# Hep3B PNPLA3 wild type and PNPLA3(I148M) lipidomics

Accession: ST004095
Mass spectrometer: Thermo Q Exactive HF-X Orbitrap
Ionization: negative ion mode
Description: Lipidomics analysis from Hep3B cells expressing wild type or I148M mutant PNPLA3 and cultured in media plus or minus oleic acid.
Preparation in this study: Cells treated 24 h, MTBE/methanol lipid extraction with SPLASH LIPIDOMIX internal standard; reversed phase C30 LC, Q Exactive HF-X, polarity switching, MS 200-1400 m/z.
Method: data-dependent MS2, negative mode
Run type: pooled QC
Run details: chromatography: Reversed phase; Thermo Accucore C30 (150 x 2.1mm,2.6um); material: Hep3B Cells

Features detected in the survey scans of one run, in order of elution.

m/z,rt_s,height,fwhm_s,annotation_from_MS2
235.926,8,4.1e5,1,
235.926,26,4.0e5,1,
235.926,27,6.2e5,1,
235.926,29,5.0e5,1,
235.926,34,2.6e5,1,
235.926,36,6.9e5,1,
235.926,37,2.9e5,1,
235.926,41,5.3e5,1,
235.926,45,3.2e5,1,
205.839,50,1.2e6,2,
207.836,50,1.1e6,2,
209.833,50,3.6e5,2,
215.868,50,2.3e5,2,
255.822,50,1.7e5,2,
257.819,50,1.5e5,2,
217.865,50,1.4e5,2,
235.926,59,2.3e5,1,
235.926,64,2.5e5,1,
265.148,69,1.8e5,4,
282.098,73,1.5e5,10,
265.148,79,1.7e5,4,
540.331,155,1.7e6,8,
480.309,155,2.9e5,8,C23H47NO7P-
452.278,158,7.6e5,6,LPE 16:0; C21H44NO7P [M-H]-
513.369,163,2.0e5,9,
573.390,164,1.6e6,9,
566.346,164,4.4e5,10,LPC 18:1; C26H52NO7P [M+HCOO]-
567.350,165,1.4e5,10,
485.338,167,7.5e5,6,
478.294,168,5.1e5,7,
508.340,240,2.6e5,10,C25H51NO7P-
568.362,240,1.8e6,10,
401.291,243,1.5e5,6,
480.309,244,1.3e6,6,
235.926,326,3.5e5,1,
226.978,330,1.4e5,14,
281.249,330,4.2e5,9,
248.960,331,2.9e5,14,
235.926,349,1.7e5,2,
465.304,358,2.9e5,5,
235.926,359,2.4e5,1,
745.611,374,1.4e5,16,
745.611,391,1.5e5,69,
235.926,400,1.9e5,2,
235.926,412,1.5e5,1,
235.926,425,2.3e5,1,
235.926,433,2.3e5,1,
235.926,446,3.1e5,1,
865.503,451,1.7e6,5,
867.509,452,3.0e5,5,
791.487,457,2.0e5,6,C44H73O10P [M-H]-
817.503,477,1.7e5,6,
235.926,485,3.0e5,1,
235.926,491,5.2e5,1,
249.978,491,1.5e5,1,
235.926,494,4.6e5,1,
249.978,494,1.4e5,1,
867.518,499,1.6e5,5,
235.926,505,4.8e5,1,
249.978,505,1.4e5,1,
235.926,508,3.1e5,1,
235.926,509,3.1e5,1,
796.514,512,2.0e5,10,
793.502,528,8.1e5,6,
734.476,530,6.2e5,6,PE 36:6; C41H70NO8P [M-H]-
823.532,530,2.5e5,16,
856.506,531,1.6e5,5,
855.503,532,3.4e5,5,
719.488,534,2.2e5,7,
248.960,534,3.4e5,63,
214.686,536,1.5e5,4,
819.518,538,8.3e6,8,PG 40:7; C46H77O10P [M-H]-
881.518,538,5.7e5,6,
887.506,538,2.2e5,9,C47H77NaO12P-
659.512,538,1.9e5,8,
720.538,538,7.5e5,8,
813.598,538,1.8e5,12,
719.534,540,1.5e6,9,SM 32:1;O2; C37H75N2O6P [M+HCOO]-
780.482,541,1.8e5,6,
235.926,541,5.1e5,1,
249.978,541,1.7e5,1,
235.926,544,4.4e5,1,
746.506,548,4.0e5,17,
235.926,551,3.8e5,1,
1151.705,552,1.5e5,5,
722.498,552,1.9e6,11,
845.533,552,1.6e5,6,
724.504,553,2.1e5,11,
685.528,554,3.8e5,9,
813.537,554,1.6e5,7,
745.550,555,3.5e6,10,SM 34:2;O2; C39H77N2O6P [M+HCOO]-
745.503,555,8.2e5,17,
795.518,555,4.5e5,7,PG 38:5; C44H77O10P [M-H]-
734.476,557,7.0e5,6,PE 36:6; C41H70NO8P [M-H]-
778.514,560,3.8e5,5,
821.534,563,4.2e5,8,
750.520,565,3.7e5,18,
848.544,565,6.2e5,15,
772.521,566,4.8e5,9,
214.686,566,1.3e5,8,
881.518,566,1.4e6,5,
761.495,567,7.6e5,7,
760.492,568,1.6e6,7,PE 38:7; C43H72NO8P [M-H]-
883.525,568,2.8e5,5,
748.513,568,3.2e6,18,C38H74NO8P [M+HCOO]-
771.518,568,9.5e5,9,
762.499,568,2.3e5,7,
797.533,568,1.3e5,8,
749.517,570,1.4e6,19,
660.461,570,2.0e5,7,
798.529,571,1.0e6,10,
235.926,571,2.6e5,2,
688.492,571,1.8e5,18,
907.534,574,8.0e5,8,PI 40:7; C49H81O13P [M-H]-
806.497,578,1.6e6,7,
564.403,578,2.0e5,5,
710.477,578,6.6e5,6,
686.476,582,4.8e5,7,
776.535,584,4.0e5,23,
833.517,584,1.1e6,9,
832.513,585,1.1e6,8,
826.551,585,2.5e5,15,
774.529,587,3.0e6,26,C41H77NO10P-
673.529,587,2.4e5,9,
1084.663,587,1.8e5,6,
925.506,587,1.7e5,5,
787.511,587,1.4e5,8,
857.518,588,7.9e6,5,
733.550,588,2.3e6,11,
714.508,588,1.9e5,17,C39H74NO8P [M-H]-
736.492,588,2.8e6,8,PE 36:5; C41H72NO8P [M-H]-
1271.746,588,5.3e5,7,
735.556,588,3.0e5,9,
786.508,589,2.3e5,9,
734.553,590,1.1e6,12,
821.534,591,5.4e5,10,C46H78O10P-
759.518,591,3.5e5,10,
797.534,591,3.5e5,5,C44H79O10P [M-H]-
674.532,591,1.8e5,9,
822.536,593,2.9e5,11,
835.525,593,1.7e5,7,
214.689,593,2.5e5,11,
951.521,594,3.8e5,7,
883.534,595,1.7e7,7,PI 38:5; C47H81O13P [M-H]-
834.522,595,4.1e5,8,
302.828,595,3.7e5,4,
1019.509,595,1.9e5,5,
214.682,595,1.9e5,8,
302.833,596,1.9e5,12,
762.507,596,2.0e5,7,
734.489,597,1.7e5,11,
720.490,597,3.1e5,12,
836.544,597,1.3e5,10,
719.487,599,7.2e5,12,PG 32:1; C38H73O10P [M-H]-
782.498,599,1.9e6,8,C42H74NO10P [M-H]-
732.482,599,1.3e6,11,
909.550,601,3.4e5,7,
235.926,601,1.9e6,2,
231.931,601,3.2e5,2,
712.492,603,7.4e5,7,C39H72NO8P [M-H]-
235.926,603,1.2e6,2,
736.517,604,5.8e5,10,
802.551,605,1.7e5,16,
859.534,605,5.2e5,7,PI 36:3; C45H81O13P [M-H]-
808.513,606,1.9e6,8,C44H76NO10P [M-H]-
745.503,606,5.4e5,16,PG 34:2; C40H75O10P [M-H]-
737.520,606,2.4e5,11,
748.488,606,1.7e5,3,
214.681,607,2.0e5,3,
235.926,607,3.2e5,2,
746.506,607,2.6e5,10,
769.502,608,1.8e5,7,
824.544,609,1.2e7,10,C45H79NO10P-
758.498,609,7.6e5,12,C40H73NO10P-
892.532,609,2.4e5,10,
764.524,609,6.1e5,9,
212.979,609,3.1e5,57,
763.535,611,4.0e5,8,
1022.664,611,1.5e5,9,
1071.676,611,1.5e5,7,
1068.668,612,2.0e6,8,
1070.674,613,4.3e5,7,
721.502,613,1.8e5,5,PG 32:0; C38H75O10P [M-H]-
850.560,613,3.9e6,12,C46H80NO8P [M+HCOO]-
762.531,613,9.5e5,9,
834.528,613,2.2e5,10,
302.827,613,1.8e5,12,
235.926,614,4.2e5,3,
774.502,614,2.1e5,3,
795.518,614,2.0e5,7,
851.563,615,1.9e6,12,
784.513,616,3.2e5,9,
804.479,616,2.0e5,6,
737.496,617,4.4e6,7,
829.566,617,3.1e5,5,
790.540,617,1.9e5,12,
736.492,618,9.6e6,7,PE 36:5; C41H72NO8P [M-H]-
828.563,618,6.1e5,6,
821.533,619,3.7e5,7,
847.549,619,2.5e5,6,
